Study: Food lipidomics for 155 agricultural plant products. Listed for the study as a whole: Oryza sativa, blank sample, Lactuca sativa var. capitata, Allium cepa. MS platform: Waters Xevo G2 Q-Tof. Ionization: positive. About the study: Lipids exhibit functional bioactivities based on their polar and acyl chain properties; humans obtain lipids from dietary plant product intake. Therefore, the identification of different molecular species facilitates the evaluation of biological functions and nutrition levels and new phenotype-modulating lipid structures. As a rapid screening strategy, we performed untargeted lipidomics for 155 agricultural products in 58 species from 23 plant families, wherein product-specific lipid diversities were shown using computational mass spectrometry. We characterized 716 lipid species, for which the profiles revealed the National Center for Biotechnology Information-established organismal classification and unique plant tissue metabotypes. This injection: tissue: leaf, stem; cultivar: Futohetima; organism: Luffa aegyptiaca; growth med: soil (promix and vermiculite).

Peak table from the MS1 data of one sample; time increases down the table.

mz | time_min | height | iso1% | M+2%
692.4118 | 2.10 | 5.2e2 | - | -
647.4608 | 2.10 | 4.2e2 | - | -
149.0224 | 2.10 | 3.2e2 | - | -
585.4290 | 2.10 | 9.5e2 | - | -
893.4736 | 2.10 | 9.5e2 | - | -
754.4726 | 2.10 | 6.5e2 | - | -
646.4640 | 2.10 | 6.1e2 | - | -
700.4633 | 2.10 | 6.0e2 | - | -
242.2491 | 2.10 | 4.4e2 | - | -
128.1080 | 2.10 | 3.8e2 | - | -
771.4794 | 2.10 | 3.6e2 | - | -
285.2242 | 2.11 | 1.6e3 | - | -
259.2090 | 2.11 | 1.0e3 | - | -
646.4352 | 2.11 | 7.7e2 | - | -
760.4910 | 2.11 | 6.3e2 | - | -
111.0920 | 2.11 | 4.6e2 | - | -
744.4782 | 2.11 | 4.4e2 | - | -
1025.5670 | 2.11 | 3.7e2 | - | -
1034.0760 | 2.12 | 1.1e3 | - | -
1034.3351 | 2.12 | 8.1e2 | 100 | -
190.9596 | 2.12 | 8.0e2 | - | -
1377.0936 | 2.12 | 7.2e2 | - | -
793.4699 | 2.14 | 1.2e3 | 35 | -
772.5144 | 2.14 | 8.5e2 | - | -
1108.6266 | 2.14 | 5.3e2 | - | -
829.5231 | 2.14 | 5.2e2 | - | -
688.5006 | 2.14 | 4.8e2 | - | -
854.5145 | 2.15 | 7.7e2 | - | -
1032.3210 | 2.15 | 7.3e2 | - | -
743.4783 | 2.15 | 5.0e2 | - | -
375.2680 | 2.15 | 4.6e2 | - | -
844.4964 | 2.15 | 3.9e2 | - | -
171.1422 | 2.15 | 3.4e2 | - | -
845.5150 | 2.17 | 1.5e3 | - | -
804.4903 | 2.17 | 1.0e3 | 45 | -
527.3774 | 2.17 | 9.9e2 | - | -
759.4274 | 2.17 | 5.4e2 | - | -
719.4291 | 2.17 | 5.2e2 | - | -
207.1599 | 2.17 | 4.1e2 | - | -
611.4552 | 2.17 | 3.9e2 | - | -
820.4940 | 2.17 | 3.7e2 | - | -
826.4978 | 2.17 | 3.6e2 | - | -
582.4043 | 2.17 | 3.2e2 | - | -
845.4942 | 2.19 | 1.7e3 | 51 | -
1194.6287 | 2.19 | 1.4e3 | - | -
861.5087 | 2.19 | 1.2e3 | 31 | -
588.3671 | 2.19 | 1.1e3 | - | -
625.4525 | 2.19 | 9.6e2 | - | -
1078.5461 | 2.19 | 9.4e2 | - | -
311.1632 | 2.19 | 4.1e2 | - | -
513.3343 | 2.19 | 4.0e2 | - | -
515.3689 | 2.19 | 3.1e2 | - | -
803.5087 | 2.21 | 3.9e2 | - | -
872.5403 | 2.22 | 4.1e2 | - | -
583.4055 | 2.23 | 1.0e3 | - | -
181.1222 | 2.23 | 7.4e2 | - | -
624.4435 | 2.23 | 4.7e2 | - | -
843.5076 | 2.23 | 4.5e2 | - | -
285.2211 | 2.23 | 3.8e2 | - | -
384.3267 | 2.23 | 3.8e2 | - | -
207.1681 | 2.23 | 3.7e2 | - | -
633.4197 | 2.25 | 7.1e2 | 52 | -
179.0728 | 2.25 | 5.8e2 | - | -
589.3849 | 2.25 | 3.2e2 | - | -
802.5282 | 2.26 | 7.6e2 | - | -
585.4396 | 2.26 | 6.7e2 | - | -
300.2924 | 2.26 | 4.4e2 | - | -
199.1730 | 2.26 | 3.8e2 | - | -
763.4476 | 2.27 | 1.0e3 | - | -
802.5180 | 2.27 | 9.3e2 | 29 | -
660.4648 | 2.27 | 6.5e2 | 54 | -
128.1064 | 2.28 | 4.8e2 | - | -
169.1381 | 2.28 | 4.0e2 | - | -
171.1437 | 2.29 | 6.5e2 | - | -
812.5106 | 2.29 | 4.4e2 | - | -
185.1558 | 2.29 | 3.2e2 | - | -
372.3096 | 2.31 | 1.4e3 | - | -
170.1320 | 2.32 | 9.3e2 | - | -
185.1187 | 2.32 | 6.4e2 | - | -
190.9549 | 2.32 | 6.4e2 | - | -
720.4802 | 2.32 | 5.0e2 | - | -
171.1527 | 2.32 | 4.6e2 | - | -
805.5333 | 2.32 | 3.2e2 | - | -
800.5095 | 2.33 | 1.6e3 | - | -
629.4565 | 2.33 | 9.4e2 | - | -
593.2771 | 2.33 | 6.9e2 | - | -
718.4723 | 2.33 | 4.0e2 | - | -
661.4871 | 2.33 | 3.3e2 | - | -
629.4447 | 2.35 | 7.8e2 | - | -
647.4722 | 2.35 | 7.5e2 | 45 | -
740.4882 | 2.36 | 1.1e3 | 59 | -
171.1493 | 2.36 | 9.1e2 | - | -
747.4100 | 2.36 | 6.7e2 | - | -
169.1299 | 2.36 | 5.5e2 | - | -
227.2025 | 2.36 | 5.0e2 | - | -
445.3645 | 2.37 | 1.1e3 | - | -
987.6151 | 2.37 | 7.3e2 | - | -
630.4588 | 2.37 | 6.5e2 | - | -
660.4714 | 2.37 | 5.9e2 | - | -
872.7626 | 2.37 | 4.9e2 | - | -
710.4740 | 2.37 | 3.6e2 | - | -
842.5555 | 2.37 | 3.4e2 | - | -
774.5061 | 2.39 | 1.0e3 | - | -
756.4785 | 2.39 | 6.5e2 | 67 | -
620.4283 | 2.39 | 5.1e2 | - | -
300.2895 | 2.39 | 4.2e2 | - | -
951.5139 | 2.39 | 4.1e2 | - | -
1165.3391 | 2.39 | 3.5e2 | - | -
461.3539 | 2.39 | 3.3e2 | - | -
761.4456 | 2.39 | 3.1e2 | - | -
580.3989 | 2.40 | 1.0e3 | - | -
756.4894 | 2.40 | 8.3e2 | - | -
541.3859 | 2.40 | 8.1e2 | - | -
111.0941 | 2.40 | 4.9e2 | - | -
777.4727 | 2.40 | 4.7e2 | - | -
296.2603 | 2.40 | 4.6e2 | - | -
690.4922 | 2.40 | 3.8e2 | - | -
688.4635 | 2.40 | 3.7e2 | - | -
776.5044 | 2.40 | 3.4e2 | - | -
170.1283 | 2.41 | 6.5e2 | - | -
623.4056 | 2.43 | 1.4e3 | - | -
785.4864 | 2.43 | 1.0e3 | - | -
167.1115 | 2.43 | 5.0e2 | - | -
737.4745 | 2.43 | 5.0e2 | - | -
688.4901 | 2.43 | 3.9e2 | - | -
568.4153 | 2.45 | 5.0e2 | - | -
335.2506 | 2.45 | 4.2e2 | - | -
702.4632 | 2.45 | 4.2e2 | - | -
620.4424 | 2.45 | 3.7e2 | - | -
235.1694 | 2.46 | 3.2e2 | - | -
1077.5415 | 2.48 | 1.5e3 | 149 | -
1083.8885 | 2.48 | 9.1e2 | - | -
155.1108 | 2.48 | 5.2e2 | - | -
790.5170 | 2.48 | 3.8e2 | - | -
838.5270 | 2.48 | 3.4e2 | - | -
602.3334 | 2.49 | 6.4e2 | - | -
169.1344 | 2.49 | 5.1e2 | - | -
866.5333 | 2.49 | 4.7e2 | - | -
325.2582 | 2.49 | 3.0e2 | - | -
182.1253 | 2.51 | 7.5e2 | - | -
285.2225 | 2.51 | 6.2e2 | - | -
749.4829 | 2.51 | 4.6e2 | - | -
335.2398 | 2.51 | 3.7e2 | - | -
814.5343 | 2.51 | 3.5e2 | - | -
866.5501 | 2.51 | 3.0e2 | - | -
233.1518 | 2.53 | 6.6e2 | - | -
349.2445 | 2.53 | 4.0e2 | - | -
547.3869 | 2.56 | 8.2e2 | - | -
270.2807 | 2.56 | 6.6e2 | - | -
155.1209 | 2.56 | 3.1e2 | - | -
167.1073 | 2.58 | 1.6e3 | - | -
1078.5616 | 2.58 | 1.3e3 | - | -
491.3478 | 2.58 | 8.5e2 | - | -
643.4707 | 2.58 | 7.3e2 | - | -
728.5009 | 2.58 | 6.9e2 | - | -
391.2786 | 2.58 | 5.5e2 | - | -
207.1613 | 2.58 | 3.8e2 | - | -
581.4016 | 2.61 | 1.3e3 | - | -
582.4069 | 2.61 | 8.0e2 | - | -
645.4184 | 2.61 | 7.3e2 | - | -
1078.8849 | 2.61 | 4.2e2 | - | -
873.5220 | 2.61 | 4.2e2 | - | -
339.2860 | 2.63 | 1.2e3 | - | -
627.4531 | 2.63 | 5.2e2 | - | -
808.5067 | 2.63 | 4.1e2 | - | -
233.1452 | 2.63 | 3.7e2 | - | -
184.0739 | 2.64 | 8.1e2 | - | -
149.0256 | 2.64 | 6.1e2 | - | -
812.5456 | 2.64 | 4.2e2 | - | -
838.5521 | 2.64 | 3.4e2 | - | -
418.7704 | 2.65 | 1.1e3 | - | -
169.1386 | 2.65 | 4.2e2 | - | -
608.2818 | 2.65 | 3.8e2 | - | -
829.5136 | 2.67 | 1.2e3 | - | -
271.2749 | 2.67 | 8.4e2 | - | -
199.1712 | 2.67 | 5.9e2 | - | -
778.5186 | 2.67 | 5.4e2 | - | -
128.1104 | 2.67 | 4.1e2 | - | -
690.4851 | 2.67 | 3.4e2 | - | -
643.4543 | 2.69 | 6.2e2 | - | -
301.2100 | 2.69 | 5.6e2 | - | -
712.4938 | 2.71 | 4.2e2 | - | -
969.5926 | 2.73 | 1.2e3 | - | -
586.4145 | 2.73 | 7.6e2 | - | -
935.5714 | 2.73 | 6.7e2 | - | -
219.1785 | 2.73 | 3.7e2 | - | -
710.4857 | 2.73 | 3.3e2 | - | -
602.3171 | 2.75 | 1.5e3 | - | -
975.5629 | 2.75 | 1.4e3 | 59 | -
989.6083 | 2.75 | 7.8e2 | - | -
509.3527 | 2.75 | 6.7e2 | - | -
774.5355 | 2.75 | 5.9e2 | - | -
601.5065 | 2.75 | 5.8e2 | - | -
602.2632 | 2.75 | 3.2e2 | - | -
755.4946 | 2.75 | 3.1e2 | - | -
832.5349 | 2.79 | 9.0e2 | - | -
615.4127 | 2.79 | 4.9e2 | - | -
409.3465 | 2.79 | 4.5e2 | - | -
114.0914 | 2.79 | 3.8e2 | - | -
742.5055 | 2.81 | 1.3e3 | - | -
328.3259 | 2.81 | 7.8e2 | - | -
149.9334 | 2.81 | 7.1e2 | - | -
843.5489 | 2.81 | 4.4e2 | - | -
428.7900 | 2.83 | 1.3e3 | - | -
792.5185 | 2.83 | 6.1e2 | 48 | -
339.2659 | 2.83 | 5.8e2 | - | -
600.2694 | 2.83 | 3.3e2 | - | -
604.4183 | 2.85 | 1.2e3 | - | -
688.4842 | 2.85 | 6.3e2 | - | -
1167.0210 | 2.85 | 3.2e2 | - | -
794.5189 | 2.85 | 1.1e3 | - | -
811.5018 | 2.85 | 6.3e2 | - | -
149.0202 | 2.85 | 3.7e2 | - | -
184.0750 | 2.86 | 9.6e2 | - | -
565.3945 | 2.86 | 8.4e2 | - | -
147.9324 | 2.86 | 8.4e2 | - | -
754.5146 | 2.86 | 6.3e2 | - | -
155.1208 | 2.86 | 3.8e2 | - | -
688.4684 | 2.87 | 3.7e2 | - | -
601.3470 | 2.89 | 1.3e3 | - | -
568.4129 | 2.89 | 1.2e3 | - | -
520.3434 | 2.89 | 6.1e2 | - | -
171.1519 | 2.89 | 5.0e2 | - | -
756.5311 | 2.89 | 4.9e2 | - | -
788.5144 | 2.89 | 3.9e2 | - | -
169.1371 | 2.91 | 5.9e2 | - | -
183.1466 | 2.91 | 4.3e2 | - | -
971.6034 | 2.93 | 9.3e2 | - | -
413.2723 | 2.93 | 8.3e2 | - | -
629.4821 | 2.93 | 8.1e2 | - | -
821.5480 | 2.95 | 1.6e3 | - | -
853.5912 | 2.95 | 7.8e2 | - | -
831.5069 | 2.96 | 1.2e3 | - | -
839.5635 | 2.96 | 1.1e3 | - | -
529.3845 | 2.96 | 8.8e2 | - | -
791.5641 | 2.96 | 7.3e2 | - | -
688.5016 | 2.96 | 5.7e2 | - | -
771.5015 | 2.96 | 5.0e2 | - | -
790.5747 | 2.96 | 4.2e2 | - | -
776.5164 | 3.00 | 1.3e3 | - | -
795.5377 | 3.00 | 1.3e3 | - | -
778.5089 | 3.00 | 5.8e2 | - | -
811.5778 | 3.00 | 5.4e2 | - | -
363.2698 | 3.00 | 4.9e2 | - | -
659.4694 | 3.00 | 3.8e2 | - | -
973.6134 | 3.00 | 3.7e2 | - | -
840.5750 | 3.03 | 1.2e3 | - | -
147.9283 | 3.03 | 6.8e2 | - | -
610.4435 | 3.03 | 5.6e2 | - | -
301.2179 | 3.03 | 5.6e2 | - | -
857.5748 | 3.03 | 4.7e2 | - | -
834.5761 | 3.03 | 4.6e2 | - | -
199.1604 | 3.03 | 3.7e2 | - | -
425.3060 | 3.03 | 3.3e2 | - | -
128.1071 | 3.05 | 5.3e2 | - | -
435.2985 | 3.06 | 8.3e2 | - | -
170.1320 | 3.06 | 6.9e2 | - | -
442.7999 | 3.07 | 1.7e3 | 86 | -
411.7852 | 3.07 | 1.3e3 | 28 | -
351.2704 | 3.07 | 9.0e2 | - | -
221.1556 | 3.07 | 5.4e2 | - | -
777.5162 | 3.07 | 5.0e2 | - | -
449.3466 | 3.07 | 3.7e2 | - | -
566.3771 | 3.07 | 3.7e2 | - | -
493.3684 | 3.10 | 7.9e2 | - | -
798.5248 | 3.10 | 4.1e2 | - | -
350.2682 | 3.10 | 3.8e2 | - | -
798.5777 | 3.13 | 1.7e3 | - | -
549.4057 | 3.13 | 1.4e3 | - | -
436.3406 | 3.13 | 1.3e3 | - | -
550.4138 | 3.13 | 1.2e3 | - | -
191.0712 | 3.13 | 5.4e2 | - | -
771.5348 | 3.17 | 4.5e2 | - | -
182.1287 | 3.19 | 5.8e2 | - | -
792.5319 | 3.19 | 4.8e2 | - | -
792.5586 | 3.21 | 9.7e2 | - | -
799.5548 | 3.21 | 5.7e2 | - | -
865.6148 | 3.25 | 1.6e3 | - | -
339.7708 | 3.25 | 1.3e3 | - | -
812.5616 | 3.25 | 1.3e3 | - | -
331.2744 | 3.25 | 9.5e2 | - | -
814.5715 | 3.25 | 6.8e2 | - | -
442.8100 | 3.25 | 4.2e2 | - | -
794.5314 | 3.29 | 1.5e3 | - | -
149.9295 | 3.29 | 9.4e2 | - | -
441.8072 | 3.29 | 7.6e2 | - | -
690.5019 | 3.29 | 5.1e2 | - | -
775.5739 | 3.29 | 3.7e2 | - | -
209.0842 | 3.29 | 3.2e2 | - | -
589.4826 | 3.32 | 1.2e3 | - | -
171.1490 | 3.32 | 8.1e2 | - | -
188.9587 | 3.32 | 7.3e2 | - | -
714.5081 | 3.32 | 6.8e2 | - | -
609.4656 | 3.32 | 5.2e2 | - | -
606.4775 | 3.32 | 4.2e2 | - | -
774.5542 | 3.34 | 1.1e3 | - | -
731.5040 | 3.34 | 9.4e2 | - | -
712.4865 | 3.34 | 7.5e2 | 60 | -
816.5579 | 3.34 | 7.0e2 | - | -
829.5613 | 3.34 | 6.4e2 | - | -
412.7870 | 3.34 | 5.0e2 | - | -
199.1705 | 3.34 | 4.6e2 | - | -
854.5901 | 3.34 | 3.5e2 | - | -
842.5964 | 3.36 | 1.6e3 | - | -
811.5629 | 3.36 | 1.2e3 | - | -
818.5538 | 3.36 | 9.1e2 | - | -
147.9330 | 3.36 | 7.4e2 | - | -
780.5526 | 3.36 | 5.1e2 | - | -
866.6303 | 3.36 | 3.5e2 | - | -
404.7772 | 3.37 | 1.2e3 | - | -
149.9333 | 3.37 | 7.5e2 | - | -
800.5907 | 3.37 | 6.9e2 | - | -
752.5040 | 3.37 | 4.7e2 | - | -
789.5663 | 3.40 | 9.2e2 | - | -
190.9580 | 3.40 | 8.4e2 | - | -
585.3457 | 3.40 | 7.0e2 | - | -
969.5595 | 3.43 | 1.6e3 | - | -
413.7927 | 3.46 | 7.0e2 | - | -
322.2657 | 3.48 | 1.5e3 | - | -
410.7731 | 3.48 | 5.7e2 | - | -
800.5546 | 3.48 | 5.1e2 | - | -
753.5263 | 3.52 | 1.4e3 | - | -
758.5693 | 3.52 | 4.8e2 | - | -
828.5993 | 3.56 | 9.4e2 | - | -
741.5230 | 3.63 | 1.3e3 | - | -
1509.0186 | 3.66 | 9.4e2 | - | -
874.5706 | 3.70 | 1.4e3 | - | -
848.5823 | 3.74 | 1.6e3 | - | -
713.5005 | 3.74 | 1.3e3 | - | -
798.5529 | 3.74 | 1.1e3 | - | -
1475.0361 | 3.77 | 1.2e3 | - | -
1461.0476 | 3.81 | 1.4e3 | - | -
780.3135 | 3.81 | 9.3e2 | - | -
1461.9906 | 3.81 | 5.2e2 | - | -
601.4864 | 3.84 | 1.4e3 | - | -
925.5347 | 3.84 | 9.2e2 | - | -
1521.0467 | 3.84 | 7.8e2 | - | -
1477.0083 | 3.88 | 6.2e2 | - | -
1525.0810 | 3.92 | 7.8e2 | - | -
1448.9786 | 3.92 | 6.7e2 | - | -
1542.1150 | 3.99 | 1.4e3 | - | -
1562.1039 | 3.99 | 1.2e3 | - | -
1574.1214 | 3.99 | 9.3e2 | - | -
1510.0293 | 4.03 | 1.3e3 | - | -
1458.0621 | 4.06 | 9.0e2 | - | -
553.4403 | 4.06 | 8.7e2 | - | -
322.2656 | 4.10 | 1.6e3 | - | -
826.5862 | 4.10 | 9.9e2 | - | -
1419.0374 | 4.13 | 1.2e3 | 59 | -
184.0738 | 4.17 | 1.3e3 | - | -
1459.0802 | 4.21 | 1.6e3 | 98 | -
1560.1352 | 4.21 | 1.0e3 | - | -
1564.1555 | 4.21 | 9.5e2 | - | -
1459.0549 | 4.25 | 1.3e3 | 123 | -
1563.1154 | 4.25 | 7.2e2 | - | -
190.9588 | 4.25 | 5.1e2 | - | -
149.9288 | 4.25 | 3.9e2 | - | -
854.6400 | 4.28 | 1.4e3 | - | -
689.5018 | 4.28 | 1.3e3 | - | -
184.0718 | 4.32 | 9.0e2 | - | -
1580.1719 | 4.35 | 1.3e3 | - | -
784.3470 | 4.35 | 1.3e3 | - | -
552.4247 | 4.35 | 1.3e3 | - | -
826.6017 | 4.35 | 1.1e3 | - | -
715.4962 | 4.35 | 8.3e2 | - | -
1524.1057 | 4.35 | 5.8e2 | - | -
604.5361 | 4.39 | 8.2e2 | - | -
575.5091 | 4.39 | 7.9e2 | - | -
784.7622 | 4.39 | 7.0e2 | - | -
810.4998 | 4.39 | 4.3e2 | - | -
1488.1099 | 4.43 | 1.5e3 | - | -
839.6311 | 4.50 | 1.4e3 | - | -
965.5803 | 4.53 | 1.1e3 | - | -
620.5316 | 4.57 | 9.8e2 | - | -
190.9547 | 4.57 | 7.4e2 | - | -
553.4308 | 4.57 | 7.0e2 | - | -
147.9298 | 4.60 | 1.0e3 | - | -
1478.1061 | 4.60 | 8.5e2 | - | -
836.6456 | 4.60 | 5.9e2 | - | -
207.1562 | 4.60 | 5.3e2 | - | -
947.5899 | 4.60 | 4.4e2 | - | -
770.5168 | 4.60 | 3.8e2 | - | -
114.0906 | 4.60 | 3.4e2 | - | -
607.5265 | 4.64 | 1.4e3 | - | -
597.4916 | 4.64 | 1.1e3 | - | -
188.9574 | 4.64 | 5.9e2 | - | -
917.5705 | 4.64 | 5.6e2 | - | -
995.6514 | 4.64 | 5.3e2 | - | -
785.6777 | 4.64 | 3.6e2 | - | -
947.5723 | 4.68 | 4.6e2 | - | -
688.5032 | 4.71 | 8.8e2 | - | -
732.5517 | 4.71 | 6.6e2 | - | -
571.4406 | 4.74 | 1.1e3 | - | -
749.6152 | 4.74 | 9.7e2 | - | -
919.5921 | 4.78 | 9.0e2 | - | -
690.5039 | 4.78 | 6.7e2 | - | -
920.5766 | 4.78 | 6.2e2 | - | -
149.0189 | 4.78 | 4.7e2 | - | -
843.5925 | 4.85 | 1.3e3 | - | -
779.5290 | 4.85 | 1.1e3 | - | -
